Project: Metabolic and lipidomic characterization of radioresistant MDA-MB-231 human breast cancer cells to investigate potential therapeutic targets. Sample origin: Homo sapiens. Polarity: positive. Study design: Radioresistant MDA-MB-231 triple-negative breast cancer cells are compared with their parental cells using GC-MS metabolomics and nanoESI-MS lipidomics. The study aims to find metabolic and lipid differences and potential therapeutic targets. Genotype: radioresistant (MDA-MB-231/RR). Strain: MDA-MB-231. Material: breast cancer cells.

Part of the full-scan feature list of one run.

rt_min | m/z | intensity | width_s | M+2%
0.76 | 612.7 | 2.1e4 | 4 | -
0.76 | 622.1 | 1.7e4 | 1 | -
0.76 | 605.9 | 1.7e4 | 1 | -
0.77 | 1036.1 | 2.7e4 | 12 | -
0.77 | 627.1 | 2.4e4 | 5 | -
0.77 | 810.9 | 2.1e4 | 5 | -
0.77 | 752.4 | 2.1e4 | 4 | -
0.77 | 598.9 | 1.9e4 | 6 | -
0.77 | 985.2 | 1.9e4 | 2 | -
0.77 | 1034.2 | 1.7e4 | 1 | -
0.77 | 670.8 | 1.7e4 | 3 | -
0.77 | 824.4 | 2.3e4 | 21 | -
0.77 | 684.0 | 2.3e4 | 6 | -
0.77 | 785.0 | 2.2e4 | 1 | -
0.77 | 579.6 | 2.0e4 | 3 | -
0.77 | 798.3 | 3.0e4 | 3 | -
0.77 | 814.2 | 2.1e4 | 6 | -
0.77 | 625.9 | 2.0e4 | 8 | -
0.77 | 707.8 | 1.9e4 | 6 | -
0.77 | 628.0 | 1.9e4 | 2 | -
0.77 | 580.9 | 1.8e4 | 1 | -
0.77 | 600.1 | 1.7e4 | 1 | -
0.77 | 921.0 | 1.7e4 | 5 | -
0.77 | 808.5 | 2.3e4 | 2 | -
0.77 | 706.5 | 2.3e4 | 5 | -
0.77 | 624.2 | 1.8e4 | 3 | -
0.77 | 596.1 | 1.8e4 | 2 | -
0.77 | 591.3 | 1.7e4 | 2 | -
0.77 | 688.3 | 1.6e4 | 6 | -
0.77 | 832.8 | 2.6e4 | 2 | -
0.77 | 782.6 | 2.5e4 | 4 | -
0.77 | 774.1 | 1.9e4 | 10 | -
0.77 | 590.3 | 1.9e4 | 4 | -
0.77 | 1055.8 | 1.7e4 | 2 | -
0.77 | 642.3 | 1.7e4 | 1 | -
0.77 | 826.8 | 1.6e4 | 4 | -
0.78 | 816.3 | 2.9e4 | 9 | -
0.78 | 759.6 | 2.8e4 | 6 | -
0.78 | 624.6 | 2.7e4 | 1 | -
0.78 | 577.7 | 2.6e4 | 7 | -
0.78 | 823.0 | 2.5e4 | 13 | -
0.78 | 748.4 | 2.3e4 | 9 | -
0.78 | 622.9 | 2.1e4 | 3 | -
0.78 | 628.8 | 2.0e4 | 6 | -
0.78 | 522.6 | 1.7e4 | 3 | -
0.78 | 640.1 | 1.8e4 | 7 | -
0.78 | 850.1 | 1.7e4 | 3 | -
0.78 | 576.5 | 3.4e4 | 4 | -
0.78 | 625.7 | 2.3e4 | 5 | -
0.78 | 590.9 | 2.2e4 | 10 | -
0.78 | 772.6 | 2.1e4 | 4 | -
0.78 | 769.2 | 2.0e4 | 1 | -
0.78 | 1043.9 | 1.8e4 | 2 | -
0.78 | 1044.5 | 1.7e4 | 1 | -
0.78 | 484.6 | 1.6e4 | 3 | -
0.78 | 815.2 | 3.2e4 | 12 | -
0.78 | 815.3 | 3.0e4 | 5 | -
0.78 | 812.4 | 2.7e4 | 2 | -
0.78 | 718.5 | 2.4e4 | 11 | -
0.78 | 1034.6 | 2.4e4 | 18 | -
0.78 | 810.5 | 2.3e4 | 4 | -
0.78 | 580.6 | 2.0e4 | 4 | -
0.78 | 1014.4 | 3.1e4 | 4 | -
0.78 | 578.3 | 3.1e4 | 6 | -
0.78 | 684.1 | 2.2e4 | 7 | -
0.78 | 848.2 | 2.1e4 | 2 | -
0.78 | 986.2 | 2.1e4 | 6 | -
0.78 | 762.8 | 2.0e4 | 1 | -
0.78 | 1039.8 | 1.8e4 | 2 | -
0.79 | 805.4 | 2.5e4 | 1 | -
0.79 | 894.6 | 2.1e4 | 5 | -
0.79 | 815.6 | 1.9e4 | 2 | -
0.79 | 565.1 | 1.8e4 | 7 | -
0.79 | 1056.8 | 1.8e4 | 1 | -
0.79 | 633.1 | 1.7e4 | 3 | -
0.79 | 632.3 | 1.7e4 | 1 | -
0.79 | 910.3 | 1.6e4 | 3 | -
0.79 | 768.4 | 3.0e4 | 4 | -
0.79 | 825.0 | 2.6e4 | 5 | -
0.79 | 824.5 | 2.5e4 | 8 | -
0.79 | 830.3 | 2.2e4 | 2 | -
0.79 | 508.7 | 2.1e4 | 9 | -
0.79 | 504.5 | 1.7e4 | 6 | -
0.79 | 579.3 | 2.3e4 | 9 | -
0.79 | 781.4 | 1.7e4 | 2 | -
0.79 | 612.1 | 2.6e4 | 7 | -
0.79 | 721.4 | 2.2e4 | 7 | -
0.79 | 897.6 | 1.9e4 | 8 | -
0.79 | 575.9 | 1.8e4 | 2 | -
0.79 | 783.2 | 1.8e4 | 8 | -
0.79 | 828.2 | 1.7e4 | 4 | -
0.79 | 837.1 | 1.7e4 | 1 | -
0.80 | 577.7 | 2.1e4 | 5 | -
0.80 | 1041.9 | 1.7e4 | 2 | -
0.80 | 702.2 | 1.7e4 | 7 | -
0.80 | 616.7 | 2.1e4 | 10 | -
0.80 | 746.2 | 2.0e4 | 1 | -
0.80 | 834.4 | 1.9e4 | 2 | -
0.80 | 610.1 | 2.9e4 | 2 | -
0.80 | 626.7 | 2.6e4 | 12 | -
0.80 | 796.5 | 2.5e4 | 2 | -
0.80 | 600.4 | 2.1e4 | 2 | -
0.80 | 484.9 | 1.9e4 | 11 | -
0.80 | 894.4 | 1.7e4 | 1 | -
0.80 | 750.3 | 1.7e4 | 3 | -
0.80 | 671.0 | 1.6e4 | 4 | -
0.80 | 814.7 | 3.1e4 | 5 | -
0.80 | 641.2 | 2.4e4 | 11 | -
0.80 | 1039.2 | 2.0e4 | 6 | -
0.80 | 537.1 | 2.0e4 | 5 | -
0.80 | 822.1 | 1.9e4 | 3 | -
0.80 | 1073.3 | 1.9e4 | 2 | -
0.80 | 646.9 | 1.8e4 | 5 | -
0.80 | 806.3 | 1.8e4 | 3 | -
0.80 | 793.3 | 1.8e4 | 8 | -
0.80 | 826.5 | 1.6e4 | 2 | -
0.80 | 817.0 | 3.4e4 | 5 | -
0.80 | 1170.3 | 2.2e4 | 1 | -
0.80 | 769.6 | 2.0e4 | 5 | -
0.80 | 608.1 | 1.8e4 | 1 | -
0.81 | 782.5 | 2.2e4 | 1 | -
0.81 | 590.8 | 2.0e4 | 7 | -
0.81 | 577.4 | 2.0e4 | 3 | -
0.81 | 613.8 | 1.7e4 | 3 | -
0.81 | 676.9 | 1.6e4 | 3 | -
0.81 | 614.0 | 1.6e4 | 3 | -
0.81 | 620.8 | 1.6e4 | 1 | -
0.81 | 824.3 | 2.4e4 | 6 | -
0.81 | 671.3 | 2.1e4 | 7 | -
0.81 | 794.7 | 1.9e4 | 4 | -
0.81 | 639.9 | 1.6e4 | 3 | -
0.81 | 577.2 | 1.6e4 | 1 | -
0.81 | 704.7 | 2.5e4 | 3 | -
0.81 | 811.7 | 2.5e4 | 7 | -
0.81 | 703.3 | 2.4e4 | 3 | -
0.81 | 783.3 | 2.2e4 | 5 | -
0.81 | 685.1 | 2.1e4 | 4 | -
0.81 | 614.5 | 2.0e4 | 1 | -
0.81 | 835.3 | 2.0e4 | 3 | -
0.81 | 843.0 | 1.9e4 | 1 | -
0.81 | 630.0 | 1.9e4 | 2 | -
0.81 | 522.7 | 1.7e4 | 5 | -
0.81 | 826.0 | 3.0e4 | 4 | -
0.81 | 986.0 | 2.2e4 | 11 | -
0.81 | 747.5 | 1.9e4 | 7 | -
0.81 | 684.6 | 1.9e4 | 5 | -
0.81 | 598.4 | 1.7e4 | 2 | -
0.81 | 780.2 | 1.6e4 | 1 | -
0.81 | 693.2 | 1.6e4 | 2 | -
0.81 | 784.9 | 2.8e4 | 3 | -
0.81 | 1040.7 | 2.1e4 | 6 | -
0.81 | 776.7 | 2.0e4 | 6 | -
0.81 | 1039.8 | 1.7e4 | 1 | -
0.82 | 790.1 | 2.2e4 | 6 | -
0.82 | 821.2 | 1.8e4 | 1 | -
0.82 | 1056.1 | 1.7e4 | 6 | -
0.82 | 828.8 | 1.7e4 | 9 | -
0.82 | 746.5 | 3.1e4 | 5 | -
0.82 | 808.7 | 2.1e4 | 1 | -
0.82 | 762.8 | 2.1e4 | 3 | -
0.82 | 841.1 | 1.8e4 | 5 | -
0.82 | 730.8 | 1.8e4 | 2 | -
0.82 | 811.4 | 1.7e4 | 2 | -
0.82 | 749.2 | 1.7e4 | 2 | -
0.82 | 594.3 | 3.2e4 | 1 | -
0.82 | 798.8 | 3.0e4 | 16 | -
0.82 | 895.1 | 2.6e4 | 6 | -
0.82 | 532.2 | 2.6e4 | 8 | -
0.82 | 623.9 | 2.6e4 | 6 | -
0.82 | 775.2 | 2.4e4 | 16 | -
0.82 | 745.2 | 1.7e4 | 2 | -
0.82 | 593.1 | 3.0e4 | 1 | -
0.82 | 744.5 | 2.3e4 | 6 | -
0.82 | 777.5 | 2.1e4 | 0 | -
0.82 | 1028.6 | 1.9e4 | 1 | -
0.82 | 1015.0 | 1.7e4 | 1 | -
0.82 | 611.2 | 3.3e4 | 1 | -
0.82 | 624.1 | 2.3e4 | 11 | -
0.82 | 719.6 | 2.1e4 | 1 | -
0.82 | 639.5 | 2.0e4 | 10 | -
0.82 | 1088.6 | 1.9e4 | 1 | -
0.82 | 630.6 | 1.8e4 | 2 | -
0.82 | 773.4 | 1.6e4 | 7 | -
0.83 | 531.9 | 2.1e4 | 2 | -
0.83 | 911.6 | 1.7e4 | 1 | -
0.83 | 522.4 | 1.7e4 | 2 | -
0.83 | 1038.8 | 1.7e4 | 3 | -
0.83 | 769.4 | 1.6e4 | 4 | -
0.83 | 832.0 | 2.6e4 | 5 | -
0.83 | 624.9 | 2.6e4 | 20 | -
0.83 | 562.7 | 2.3e4 | 1 | -
0.83 | 687.5 | 2.2e4 | 15 | -
0.83 | 685.3 | 2.2e4 | 4 | -
0.83 | 672.4 | 1.7e4 | 1 | -
0.83 | 533.2 | 1.7e4 | 2 | -
0.83 | 566.8 | 1.6e4 | 4 | -
0.83 | 607.9 | 2.6e4 | 8 | -
0.83 | 625.3 | 2.5e4 | 1 | -
0.83 | 563.1 | 2.5e4 | 6 | -
0.83 | 797.4 | 2.5e4 | 19 | -
